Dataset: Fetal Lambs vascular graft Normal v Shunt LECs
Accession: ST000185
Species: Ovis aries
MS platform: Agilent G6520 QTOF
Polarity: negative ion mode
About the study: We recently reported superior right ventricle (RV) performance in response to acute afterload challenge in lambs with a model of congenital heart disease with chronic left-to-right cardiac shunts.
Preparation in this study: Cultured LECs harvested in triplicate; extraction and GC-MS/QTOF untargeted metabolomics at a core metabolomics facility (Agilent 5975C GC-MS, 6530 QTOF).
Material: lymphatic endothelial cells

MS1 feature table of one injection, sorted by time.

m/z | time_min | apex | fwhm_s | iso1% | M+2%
388.251 | 3.21 | 3.4e3 | 10 | 33 | -
351.326 | 3.21 | 3.4e3 | 9 | 24 | -
408.208 | 3.21 | 2.0e3 | 53 | - | -
254.249 | 3.21 | 1.8e3 | 9 | - | -
481.297 | 3.21 | 1.4e3 | 8 | - | -
387.186 | 3.21 | 1.4e3 | 19 | - | -
146.082 | 3.21 | 1.3e3 | 77 | - | -
275.168 | 3.21 | 1.3e3 | 10 | - | -
437.252 | 3.23 | 1.9e3 | 8 | - | -
270.151 | 3.25 | 2.5e3 | 76 | - | -
369.299 | 3.25 | 1.8e3 | 10 | - | -
499.365 | 3.25 | 1.5e3 | 12 | - | -
362.234 | 3.25 | 1.4e3 | 13 | - | -
323.293 | 3.26 | 2.6e3 | 10 | - | -
223.102 | 3.28 | 2.7e3 | 10 | - | -
295.128 | 3.28 | 2.2e3 | 13 | - | -
362.238 | 3.28 | 1.7e3 | 10 | - | -
283.029 | 3.30 | 1.4e3 | 45 | - | -
445.185 | 3.30 | 1.3e3 | 16 | - | -
507.297 | 3.31 | 2.5e3 | 12 | 44 | -
511.328 | 3.31 | 2.0e3 | 13 | 37 | -
1025.616 | 3.31 | 1.7e3 | 18 | 42 | -
509.313 | 3.33 | 2.8e3 | 10 | 37 | -
285.114 | 3.33 | 2.0e3 | 13 | - | -
422.323 | 3.33 | 1.9e3 | 15 | 37 | -
138.019 | 3.33 | 1.8e3 | 10 | - | -
256.897 | 3.33 | 1.6e3 | 27 | - | -
468.310 | 3.33 | 1.4e3 | 11 | - | -
463.326 | 3.35 | 3.3e3 | 15 | - | -
907.533 | 3.36 | 2.6e3 | 17 | 63 | -
242.910 | 3.36 | 2.4e3 | 8 | - | -
254.899 | 3.36 | 1.9e3 | 16 | - | -
240.913 | 3.38 | 3.4e3 | 8 | - | -
881.516 | 3.38 | 2.3e3 | 14 | - | -
379.251 | 3.38 | 1.9e3 | 14 | 32 | -
196.875 | 3.38 | 1.4e3 | 77 | - | -
296.263 | 3.40 | 3.5e3 | 8 | - | -
483.296 | 3.40 | 3.3e3 | 17 | 37 | -
1024.610 | 3.40 | 2.3e3 | 20 | - | -
347.259 | 3.40 | 1.9e3 | 9 | - | -
897.558 | 3.40 | 1.5e3 | 10 | - | -
869.535 | 3.40 | 1.4e3 | 11 | - | -
160.954 | 3.40 | 1.4e3 | 6 | - | -
308.188 | 3.41 | 1.7e3 | 14 | - | -
203.023 | 3.41 | 1.3e3 | 8 | - | -
461.310 | 3.43 | 2.8e3 | 16 | 41 | -
202.987 | 3.43 | 1.4e3 | 8 | - | -
442.291 | 3.43 | 1.2e3 | 14 | - | -
291.228 | 3.45 | 3.8e3 | 8 | 26 | -
229.054 | 3.45 | 1.9e3 | 11 | - | -
345.244 | 3.45 | 1.7e3 | 19 | - | -
420.309 | 3.45 | 1.5e3 | 13 | - | -
171.101 | 3.46 | 1.3e3 | 17 | - | -
207.134 | 3.46 | 1.3e3 | 13 | - | -
328.142 | 3.48 | 2.6e3 | 61 | - | -
195.067 | 3.48 | 1.6e3 | 6 | - | -
381.335 | 3.48 | 1.6e3 | 17 | - | -
121.038 | 3.48 | 1.5e3 | 19 | - | -
459.190 | 3.48 | 1.3e3 | 13 | - | -
207.137 | 3.50 | 1.9e3 | 17 | - | -
230.995 | 3.50 | 1.8e3 | 8 | - | -
835.530 | 3.50 | 1.5e3 | 12 | 53 | -
535.302 | 3.51 | 2.5e3 | 16 | - | -
351.222 | 3.51 | 1.9e3 | 18 | - | -
835.537 | 3.51 | 1.8e3 | 12 | 44 | -
833.519 | 3.51 | 1.7e3 | 14 | 49 | -
70.066 | 3.51 | 1.4e3 | 37 | - | -
394.290 | 3.51 | 1.3e3 | 18 | - | -
312.167 | 3.53 | 1.3e3 | 6 | - | -
534.290 | 3.55 | 2.7e3 | 18 | - | -
510.291 | 3.55 | 2.6e3 | 15 | - | -
166.050 | 3.55 | 2.4e3 | 13 | - | -
435.300 | 3.56 | 2.2e3 | 15 | - | -
290.997 | 3.56 | 1.3e3 | 7 | - | -
251.202 | 3.58 | 3.4e3 | 17 | - | -
529.257 | 3.61 | 3.0e3 | 17 | 37 | -
235.177 | 3.61 | 1.5e3 | 21 | - | -
249.184 | 3.63 | 4.2e3 | 16 | - | -
507.273 | 3.63 | 2.4e3 | 19 | - | -
342.157 | 3.63 | 2.2e3 | 61 | - | -
399.220 | 3.63 | 2.0e3 | 15 | 28 | -
195.138 | 3.65 | 2.7e3 | 19 | - | -
395.289 | 3.65 | 2.1e3 | 15 | - | -
361.010 | 3.65 | 1.4e3 | 78 | - | -
71.014 | 3.66 | 2.9e3 | 79 | - | -
234.040 | 3.66 | 1.5e3 | 6 | - | -
101.024 | 3.68 | 2.5e3 | 93 | - | -
459.197 | 3.68 | 1.3e3 | 15 | - | -
213.186 | 3.70 | 3.2e3 | 20 | 22 | -
482.176 | 3.70 | 2.1e3 | 20 | 45 | -
343.238 | 3.70 | 1.5e3 | 20 | - | -
131.035 | 3.71 | 2.1e3 | 66 | - | -
351.128 | 3.71 | 2.0e3 | 10 | - | -
223.170 | 3.73 | 1.9e3 | 21 | - | -
235.010 | 3.75 | 4.4e3 | 17 | - | -
394.193 | 3.75 | 3.4e3 | 63 | - | -
174.026 | 3.75 | 1.3e3 | 12 | - | -
143.034 | 3.76 | 3.2e3 | 79 | - | -
295.126 | 3.76 | 2.4e3 | 51 | - | -
339.113 | 3.78 | 1.6e3 | 16 | - | -
327.238 | 3.78 | 1.6e3 | 14 | - | -
283.027 | 3.80 | 1.7e3 | 26 | - | -
291.198 | 3.80 | 1.7e3 | 25 | - | -
298.245 | 3.81 | 2.6e3 | 27 | - | -
168.066 | 3.81 | 2.3e3 | 47 | - | -
283.032 | 3.81 | 1.8e3 | 23 | - | -
265.151 | 3.81 | 1.3e3 | 7 | - | -
121.032 | 3.83 | 2.7e3 | 34 | - | -
319.229 | 3.83 | 2.4e3 | 38 | - | -
614.397 | 3.83 | 2.2e3 | 18 | 46 | -
410.856 | 3.83 | 1.6e3 | 14 | - | -
201.110 | 3.83 | 1.6e3 | 8 | - | -
483.292 | 3.83 | 1.5e3 | 15 | - | -
355.152 | 3.83 | 1.4e3 | 17 | - | -
339.200 | 3.83 | 1.2e3 | 30 | - | -
269.207 | 3.85 | 3.5e3 | 22 | - | -
473.235 | 3.85 | 1.3e3 | 21 | - | -
210.075 | 3.86 | 3.7e3 | 87 | - | -
267.163 | 3.86 | 2.2e3 | 18 | - | -
435.337 | 3.86 | 1.6e3 | 12 | - | -
313.237 | 3.86 | 1.5e3 | 26 | - | -
339.110 | 3.86 | 1.4e3 | 10 | - | -
323.012 | 3.86 | 1.2e3 | 10 | - | -
221.153 | 3.88 | 3.9e3 | 23 | - | -
185.153 | 3.88 | 3.0e3 | 24 | - | -
241.207 | 3.88 | 1.4e3 | 9 | - | -
221.156 | 3.90 | 3.6e3 | 14 | - | -
349.002 | 3.90 | 3.5e3 | 10 | 20 | -
236.103 | 3.90 | 3.4e3 | 16 | - | -
220.147 | 3.90 | 2.5e3 | 18 | - | -
193.032 | 3.90 | 2.1e3 | 19 | - | -
149.043 | 3.90 | 1.3e3 | 23 | - | -
482.292 | 3.91 | 3.9e3 | 19 | - | -
236.106 | 3.91 | 3.2e3 | 20 | - | -
188.987 | 3.91 | 1.8e3 | 10 | - | -
312.162 | 3.91 | 1.7e3 | 14 | - | -
152.044 | 3.91 | 1.6e3 | 58 | - | -
265.155 | 3.93 | 1.6e3 | 14 | - | -
170.079 | 3.93 | 1.3e3 | 25 | - | -
252.903 | 3.96 | 1.6e3 | 44 | - | -
315.252 | 3.96 | 1.5e3 | 19 | - | -
256.910 | 3.96 | 1.5e3 | 5 | - | -
263.036 | 3.98 | 3.1e3 | 94 | - | -
192.993 | 3.98 | 3.0e3 | 42 | - | -
242.079 | 3.98 | 2.1e3 | 52 | - | -
369.264 | 3.98 | 1.6e3 | 16 | - | -
213.017 | 3.98 | 1.3e3 | 13 | - | -
882.997 | 3.98 | 1.3e3 | 49 | - | -
187.009 | 4.00 | 1.6e3 | 39 | - | -
373.290 | 4.00 | 1.5e3 | 19 | - | -
329.242 | 4.00 | 1.5e3 | 11 | - | -
182.964 | 4.00 | 1.5e3 | 81 | - | -
285.120 | 4.01 | 1.8e3 | 15 | - | -
192.881 | 4.03 | 1.5e3 | 49 | - | -
371.279 | 4.05 | 4.2e3 | 15 | - | -
149.046 | 4.05 | 1.5e3 | 60 | - | -
172.957 | 4.05 | 1.5e3 | 32 | - | -
312.165 | 4.06 | 1.4e3 | 23 | - | -
343.250 | 4.08 | 1.9e3 | 15 | - | -
182.074 | 4.08 | 1.9e3 | 85 | - | -
136.016 | 4.08 | 1.9e3 | 23 | - | -
333.005 | 4.08 | 1.7e3 | 12 | - | -
265.152 | 4.08 | 1.6e3 | 13 | - | -
305.220 | 4.08 | 1.6e3 | 49 | - | -
320.130 | 4.08 | 1.4e3 | 35 | - | -
445.290 | 4.08 | 1.3e3 | 11 | - | -
343.247 | 4.10 | 2.2e3 | 22 | - | -
295.125 | 4.10 | 1.8e3 | 13 | - | -
333.009 | 4.10 | 1.5e3 | 9 | - | -
371.131 | 4.10 | 1.4e3 | 9 | - | -
387.188 | 4.10 | 1.3e3 | 23 | - | -
249.150 | 4.11 | 1.3e3 | 29 | - | -
258.074 | 4.11 | 1.2e3 | 16 | - | -
317.140 | 4.13 | 2.3e3 | 14 | - | -
201.114 | 4.13 | 1.8e3 | 43 | - | -
254.128 | 4.13 | 1.8e3 | 17 | - | -
285.114 | 4.13 | 1.7e3 | 6 | - | -
227.101 | 4.13 | 1.4e3 | 6 | - | -
152.040 | 4.13 | 1.3e3 | 11 | - | -
346.146 | 4.15 | 2.3e3 | 18 | - | -
115.070 | 4.15 | 1.6e3 | 31 | - | -
171.009 | 4.15 | 1.6e3 | 25 | - | -
345.263 | 4.15 | 1.5e3 | 7 | - | -
170.833 | 4.15 | 1.5e3 | 134 | - | -
151.053 | 4.16 | 3.5e3 | 38 | - | -
203.008 | 4.16 | 1.5e3 | 9 | - | -
864.573 | 4.18 | 2.3e3 | 12 | 43 | -
860.544 | 4.18 | 2.2e3 | 12 | 59 | -
449.200 | 4.18 | 2.0e3 | 15 | - | -
204.064 | 4.18 | 1.3e3 | 20 | - | -
862.558 | 4.20 | 2.6e3 | 11 | 52 | -
351.132 | 4.20 | 1.9e3 | 11 | - | -
121.033 | 4.20 | 1.7e3 | 11 | - | -
858.527 | 4.20 | 1.4e3 | 13 | - | -
287.105 | 4.21 | 1.8e3 | 34 | - | -
621.298 | 4.21 | 1.7e3 | 13 | - | -
254.900 | 4.23 | 1.9e3 | 42 | - | -
323.109 | 4.23 | 1.7e3 | 15 | - | -
203.002 | 4.23 | 1.6e3 | 19 | - | -
535.082 | 4.23 | 1.4e3 | 7 | - | -
460.178 | 4.25 | 2.8e3 | 12 | - | -
842.590 | 4.25 | 2.6e3 | 13 | 55 | -
171.101 | 4.25 | 2.2e3 | 23 | - | -
649.226 | 4.25 | 1.6e3 | 12 | 42 | -
304.987 | 4.25 | 1.6e3 | 39 | - | -
316.116 | 4.25 | 1.5e3 | 71 | - | -
242.006 | 4.25 | 1.4e3 | 6 | - | -
98.025 | 4.25 | 1.4e3 | 13 | - | -
843.588 | 4.25 | 1.3e3 | 14 | - | -
597.303 | 4.26 | 2.3e3 | 15 | 39 | -
268.111 | 4.26 | 1.5e3 | 22 | - | -
410.849 | 4.26 | 1.5e3 | 25 | - | -
285.110 | 4.26 | 1.4e3 | 11 | - | -
345.129 | 4.28 | 2.5e3 | 14 | - | -
564.213 | 4.28 | 1.4e3 | 15 | - | -
494.172 | 4.30 | 3.2e3 | 11 | - | -
343.091 | 4.30 | 3.1e3 | 8 | - | -
265.149 | 4.30 | 1.5e3 | 41 | - | -
389.114 | 4.30 | 1.3e3 | 14 | - | -
468.155 | 4.30 | 1.3e3 | 15 | - | -
61.989 | 4.31 | 4.5e3 | 9 | - | -
483.167 | 4.31 | 1.7e3 | 17 | - | -
800.543 | 4.31 | 1.7e3 | 15 | 57 | -
145.087 | 4.31 | 1.4e3 | 10 | - | -
483.171 | 4.33 | 1.4e3 | 24 | - | -
192.993 | 4.35 | 3.4e3 | 9 | - | -
115.042 | 4.36 | 3.7e3 | 8 | - | -
138.019 | 4.36 | 2.2e3 | 17 | - | -
808.511 | 4.36 | 1.7e3 | 15 | - | -
760.513 | 4.36 | 1.4e3 | 14 | 46 | -
774.532 | 4.40 | 1.5e3 | 16 | 58 | -
802.559 | 4.41 | 1.6e3 | 20 | 51 | -
115.073 | 4.43 | 3.3e3 | 19 | - | -
205.984 | 4.43 | 1.4e3 | 11 | - | -
1167.701 | 4.43 | 1.4e3 | 17 | 72 | -
342.154 | 4.46 | 1.7e3 | 6 | - | -
383.144 | 4.48 | 1.6e3 | 19 | - | -
256.898 | 4.48 | 1.3e3 | 65 | - | -
242.008 | 4.51 | 1.6e3 | 9 | - | -
242.076 | 4.51 | 1.5e3 | 35 | - | -
268.108 | 4.51 | 1.3e3 | 22 | - | -
227.997 | 4.51 | 1.3e3 | 13 | - | -
121.031 | 4.53 | 1.5e3 | 9 | - | -
243.174 | 4.55 | 3.7e3 | 29 | - | -
225.065 | 4.55 | 2.0e3 | 20 | - | -
230.136 | 4.56 | 1.4e3 | 13 | - | -
252.904 | 4.56 | 1.4e3 | 16 | - | -
217.005 | 4.61 | 4.0e3 | 7 | - | -
372.133 | 4.61 | 3.6e3 | 10 | - | -
331.126 | 4.61 | 2.3e3 | 13 | - | -
373.170 | 4.63 | 2.9e3 | 24 | - | -
202.109 | 4.63 | 1.9e3 | 16 | - | -
174.030 | 4.63 | 1.4e3 | 20 | - | -
74.025 | 4.65 | 2.9e3 | 15 | - | -
214.049 | 4.66 | 1.7e3 | 28 | - | -
448.305 | 4.70 | 3.7e3 | 16 | 40 | -
192.996 | 4.71 | 4.4e3 | 52 | - | -
342.149 | 4.71 | 2.3e3 | 33 | - | -
295.124 | 4.73 | 3.6e3 | 29 | - | -
228.160 | 4.73 | 1.9e3 | 16 | - | -
202.988 | 4.75 | 1.8e3 | 8 | - | -
328.138 | 4.75 | 1.6e3 | 16 | - | -
392.088 | 4.76 | 1.3e3 | 15 | - | -
343.116 | 4.76 | 1.3e3 | 7 | - | -
319.114 | 4.76 | 1.2e3 | 32 | - | -
234.042 | 4.78 | 2.7e3 | 34 | - | -
361.097 | 4.78 | 1.3e3 | 31 | - | -
1040.036 | 4.80 | 1.4e3 | 107 | - | -
233.091 | 4.83 | 2.1e3 | 17 | - | -
285.100 | 4.83 | 1.2e3 | 19 | - | -
222.030 | 4.85 | 1.9e3 | 38 | - | -
121.033 | 4.85 | 1.6e3 | 29 | - | -
340.100 | 4.85 | 1.4e3 | 22 | - | -
233.095 | 4.86 | 2.1e3 | 10 | - | -
115.068 | 4.86 | 1.8e3 | 24 | - | -
269.123 | 4.86 | 1.5e3 | 7 | - | -
172.958 | 4.86 | 1.5e3 | 46 | - | -
184.059 | 4.88 | 4.6e3 | 48 | - | -
217.004 | 4.90 | 3.8e3 | 12 | - | -
158.082 | 4.90 | 2.7e3 | 18 | - | -
241.117 | 4.90 | 2.4e3 | 10 | - | -
201.118 | 4.90 | 1.9e3 | 32 | - | -
252.902 | 4.90 | 1.7e3 | 32 | - | -
204.077 | 4.91 | 2.7e3 | 6 | - | -
254.898 | 4.91 | 1.5e3 | 5 | - | -
222.027 | 4.91 | 1.3e3 | 15 | - | -
166.018 | 4.93 | 3.4e3 | 12 | - | -
412.824 | 4.93 | 1.3e3 | 36 | - | -
178.051 | 4.98 | 2.8e3 | 23 | - | -
285.095 | 4.98 | 1.2e3 | 9 | - | -
187.118 | 5.00 | 1.8e3 | 13 | - | -
188.942 | 5.00 | 1.4e3 | 14 | - | -
139.059 | 5.00 | 1.3e3 | 30 | - | -
202.987 | 5.03 | 1.5e3 | 15 | - | -
204.083 | 5.06 | 2.1e3 | 12 | - | -
115.068 | 5.06 | 1.5e3 | 9 | - | -
231.132 | 5.06 | 1.4e3 | 16 | - | -
217.006 | 5.08 | 3.6e3 | 25 | - | -
88.041 | 5.10 | 1.9e3 | 25 | - | -
188.942 | 5.10 | 1.6e3 | 8 | - | -
225.063 | 5.11 | 3.6e3 | 37 | - | -
120.039 | 5.11 | 2.2e3 | 133 | - | -
241.026 | 5.11 | 2.1e3 | 11 | - | -
282.251 | 5.11 | 1.5e3 | 26 | - | -
152.043 | 5.13 | 2.2e3 | 25 | - | -
263.034 | 5.15 | 2.2e3 | 14 | - | -
121.030 | 5.15 | 2.2e3 | 39 | - | -
217.119 | 5.16 | 1.6e3 | 20 | - | -
263.040 | 5.18 | 2.2e3 | 11 | - | -
131.080 | 5.18 | 1.7e3 | 25 | - | -
202.046 | 5.20 | 2.1e3 | 7 | - | -
277.059 | 5.21 | 1.6e3 | 5 | - | -
227.201 | 5.21 | 1.3e3 | 19 | - | -
163.999 | 5.21 | 1.3e3 | 12 | - | -
414.069 | 5.21 | 1.2e3 | 10 | - | -
326.052 | 5.23 | 2.4e3 | 8 | - | -
466.124 | 5.23 | 1.3e3 | 13 | - | -
135.031 | 5.25 | 4.1e3 | 18 | 16 | -
192.999 | 5.25 | 3.5e3 | 11 | - | -
352.117 | 5.25 | 1.2e3 | 13 | - | -
286.979 | 5.26 | 1.9e3 | 5 | - | -
237.015 | 5.26 | 1.9e3 | 11 | - | -
242.079 | 5.26 | 1.6e3 | 15 | - | -
272.003 | 5.26 | 1.4e3 | 7 | - | -
417.999 | 5.28 | 3.2e3 | 6 | - | -
272.999 | 5.28 | 2.2e3 | 6 | - | -
136.871 | 5.28 | 1.7e3 | 75 | - | -
392.087 | 5.28 | 1.6e3 | 8 | - | -
182.964 | 5.28 | 1.4e3 | 56 | - | -
328.962 | 5.30 | 3.0e3 | 6 | - | -
475.960 | 5.30 | 2.1e3 | 5 | - | -
350.018 | 5.30 | 1.8e3 | 7 | - | -
273.001 | 5.30 | 1.7e3 | 7 | - | -
564.999 | 5.30 | 1.7e3 | 5 | - | -
238.026 | 5.30 | 1.4e3 | 11 | - | -
386.922 | 5.31 | 2.4e3 | 4 | - | -
325.028 | 5.31 | 1.6e3 | 6 | - | -
297.881 | 5.31 | 1.4e3 | 6 | - | -
407.973 | 5.31 | 1.3e3 | 7 | - | -
355.842 | 5.33 | 2.3e3 | 4 | - | -
254.900 | 5.33 | 1.7e3 | 34 | - | -
258.852 | 5.33 | 1.5e3 | 7 | - | -
174.029 | 5.35 | 2.1e3 | 26 | - | -
138.869 | 5.35 | 1.3e3 | 63 | - | -
167.043 | 5.36 | 4.3e3 | 30 | - | -
866.005 | 5.36 | 3.7e3 | 82 | - | -
145.999 | 5.36 | 2.9e3 | 83 | - | -
303.048 | 5.36 | 2.6e3 | 10 | - | -
184.058 | 5.36 | 1.9e3 | 16 | - | -
261.056 | 5.36 | 1.6e3 | 32 | - | -
222.936 | 5.36 | 1.4e3 | 13 | - | -
118.051 | 5.40 | 3.9e3 | 10 | - | -
269.088 | 5.40 | 2.9e3 | 6 | - | -
379.085 | 5.40 | 1.4e3 | 11 | - | -
225.060 | 5.41 | 3.4e3 | 7 | - | -
191.994 | 5.41 | 2.6e3 | 13 | - | -
225.002 | 5.41 | 2.4e3 | 27 | - | -
313.114 | 5.41 | 2.3e3 | 31 | - | -
386.938 | 5.41 | 1.8e3 | 7 | - | -
204.025 | 5.41 | 1.6e3 | 7 | - | -
252.903 | 5.41 | 1.5e3 | 25 | - | -
691.973 | 5.41 | 1.4e3 | 25 | - | -
410.824 | 5.41 | 1.3e3 | 9 | - | -
246.982 | 5.43 | 1.7e3 | 20 | - | -
304.939 | 5.43 | 1.6e3 | 23 | - | -
371.062 | 5.43 | 1.5e3 | 22 | - | -
306.950 | 5.45 | 1.6e3 | 25 | - | -
256.091 | 5.45 | 1.4e3 | 12 | - | -
454.926 | 5.45 | 1.3e3 | 5 | - | -
328.981 | 5.46 | 2.1e3 | 20 | - | -
178.978 | 5.46 | 1.7e3 | 10 | - | -
427.984 | 5.46 | 1.4e3 | 14 | - | -
198.074 | 5.48 | 3.3e3 | 29 | - | -
416.952 | 5.48 | 2.9e3 | 17 | - | -
104.954 | 5.48 | 2.5e3 | 32 | - | -
498.955 | 5.48 | 2.5e3 | 17 | - | -
353.010 | 5.48 | 1.8e3 | 20 | - | -
534.018 | 5.48 | 1.4e3 | 11 | - | -
400.937 | 5.48 | 1.3e3 | 11 | - | -
112.985 | 5.50 | 3.3e3 | 18 | - | -
410.982 | 5.50 | 3.0e3 | 27 | - | -
492.981 | 5.50 | 2.6e3 | 27 | - | -
541.058 | 5.50 | 2.6e3 | 19 | - | -
184.960 | 5.50 | 2.5e3 | 51 | - | -
330.998 | 5.50 | 2.4e3 | 9 | - | -
605.999 | 5.50 | 2.2e3 | 108 | - | -
181.008 | 5.50 | 2.1e3 | 14 | - | -
268.957 | 5.50 | 1.6e3 | 10 | - | -
399.031 | 5.50 | 1.6e3 | 8 | - | -
1040.039 | 5.50 | 1.6e3 | 43 | - | -
252.947 | 5.50 | 1.4e3 | 12 | - | -
227.201 | 5.50 | 1.4e3 | 16 | - | -
314.963 | 5.50 | 1.3e3 | 12 | - | -
522.998 | 5.51 | 4.0e3 | 21 | - | -
276.993 | 5.51 | 3.8e3 | 15 | - | -
377.068 | 5.51 | 3.7e3 | 15 | - | -
331.044 | 5.51 | 2.2e3 | 10 | - | -
452.020 | 5.51 | 2.1e3 | 10 | - | -
194.988 | 5.51 | 2.0e3 | 14 | - | -
654.920 | 5.51 | 1.9e3 | 8 | - | -
